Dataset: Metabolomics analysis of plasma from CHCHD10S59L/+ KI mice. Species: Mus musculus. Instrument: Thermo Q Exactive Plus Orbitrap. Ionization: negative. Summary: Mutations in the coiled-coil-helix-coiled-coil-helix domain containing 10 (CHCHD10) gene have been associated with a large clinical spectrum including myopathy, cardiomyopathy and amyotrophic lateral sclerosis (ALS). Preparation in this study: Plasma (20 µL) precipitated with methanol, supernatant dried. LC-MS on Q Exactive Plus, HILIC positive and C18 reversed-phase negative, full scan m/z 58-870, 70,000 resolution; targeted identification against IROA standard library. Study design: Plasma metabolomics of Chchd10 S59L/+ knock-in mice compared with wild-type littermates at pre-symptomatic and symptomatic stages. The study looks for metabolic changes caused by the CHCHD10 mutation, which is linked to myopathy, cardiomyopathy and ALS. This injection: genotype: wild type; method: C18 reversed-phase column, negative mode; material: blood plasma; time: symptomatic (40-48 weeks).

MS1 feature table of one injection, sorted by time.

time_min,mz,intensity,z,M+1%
10.53,301.039,2.0e5,-,-
10.53,329.159,1.6e5,-,-
10.53,428.112,1.4e5,-,-
10.53,214.145,2.9e5,1,13
10.53,266.989,2.6e5,-,-
10.54,239.078,1.8e5,-,-
10.54,325.166,2.0e5,1,26
10.55,360.240,1.5e5,-,-
10.55,364.136,2.7e5,1,16
10.55,250.143,1.4e5,-,-
10.56,421.188,2.0e5,-,-
10.56,179.107,4.0e5,1,15
10.56,403.198,2.3e5,1,27
10.56,197.118,2.2e5,-,-
10.56,245.080,1.8e5,-,-
10.57,115.907,1.5e5,-,-
10.57,271.156,2.9e5,1,19
10.57,213.113,6.2e5,1,17
10.58,61.987,3.0e5,-,-
10.58,131.943,8.4e5,1,9
10.58,132.922,7.4e5,-,-
10.58,305.138,3.5e5,-,-
10.58,273.135,3.4e5,1,19
10.58,87.007,2.9e5,-,-
10.58,680.304,2.0e5,1,41
10.58,235.095,1.4e5,-,-
10.59,441.171,1.7e5,-,-
10.59,589.390,1.4e5,-,-
10.59,386.230,6.5e5,-,-
10.59,682.320,4.5e5,1,32
10.59,503.215,2.4e5,1,36
10.60,159.102,4.5e5,-,-
10.60,257.103,1.3e5,-,-
10.60,437.228,7.7e5,1,23
10.60,114.933,6.2e5,-,-
10.60,100.932,3.6e5,-,-
10.60,185.081,2.7e5,-,-
10.60,132.942,2.5e5,-,-
10.60,104.953,2.5e5,-,-
10.60,750.308,1.4e5,-,-
10.61,128.949,4.1e5,-,-
10.61,225.113,1.8e5,-,-
10.61,413.267,1.7e5,-,-
10.61,453.192,1.4e5,-,-
10.61,387.234,1.4e5,-,-
10.61,117.918,7.1e5,-,-
10.61,100.925,2.7e5,-,-
10.61,259.119,2.2e5,-,-
10.61,457.191,1.7e5,-,-
10.62,141.091,1.8e5,-,-
10.62,215.051,1.3e5,-,-
10.62,61.987,3.5e5,-,-
10.63,407.217,3.5e5,1,27
10.63,173.926,3.5e5,-,-
10.63,208.061,2.7e5,-,-
10.63,111.019,1.9e5,-,-
10.63,164.071,1.8e5,-,-
10.63,388.235,1.8e5,-,-
10.63,313.166,1.5e5,-,-
10.64,299.150,3.2e5,-,-
10.64,199.134,2.4e5,-,-
10.64,258.171,2.1e5,1,17
10.64,290.198,1.9e5,-,-
10.65,537.222,4.3e5,1,27
10.66,235.095,1.5e5,-,-
10.66,200.129,4.5e5,-,-
10.66,610.301,2.8e5,-,-
10.66,341.245,1.3e5,-,-
10.67,259.155,2.4e5,-,-
10.68,377.120,2.4e5,-,-
10.68,309.133,7.8e5,-,-
10.68,346.235,1.8e5,-,-
10.69,118.926,3.4e5,-,-
10.69,229.108,1.4e5,-,-
10.69,159.979,1.4e5,-,-
10.69,146.923,1.5e5,-,-
10.69,196.134,1.3e5,-,-
10.70,310.136,1.2e5,-,-
10.70,104.953,3.1e5,-,-
10.70,144.074,2.0e5,-,-
10.70,235.020,1.6e5,-,-
10.70,113.096,2.0e5,-,-
10.70,293.063,1.5e5,-,-
10.70,427.970,1.5e5,-,-
10.71,225.074,6.7e5,-,-
10.71,312.905,2.9e5,-,-
10.71,299.046,2.2e5,-,-
10.71,235.074,2.1e5,-,-
10.71,242.148,2.0e5,-,-
10.71,199.097,1.6e5,-,-
10.71,365.197,1.5e5,-,-
10.71,316.213,1.4e5,-,-
10.71,218.982,1.4e5,-,-
10.71,71.012,1.2e5,-,-
10.71,372.240,8.1e5,1,25
10.71,114.933,6.9e5,-,-
10.71,146.960,6.6e5,-,-
10.71,164.927,5.5e5,-,-
10.71,305.062,3.4e5,-,-
10.71,276.092,2.0e5,-,-
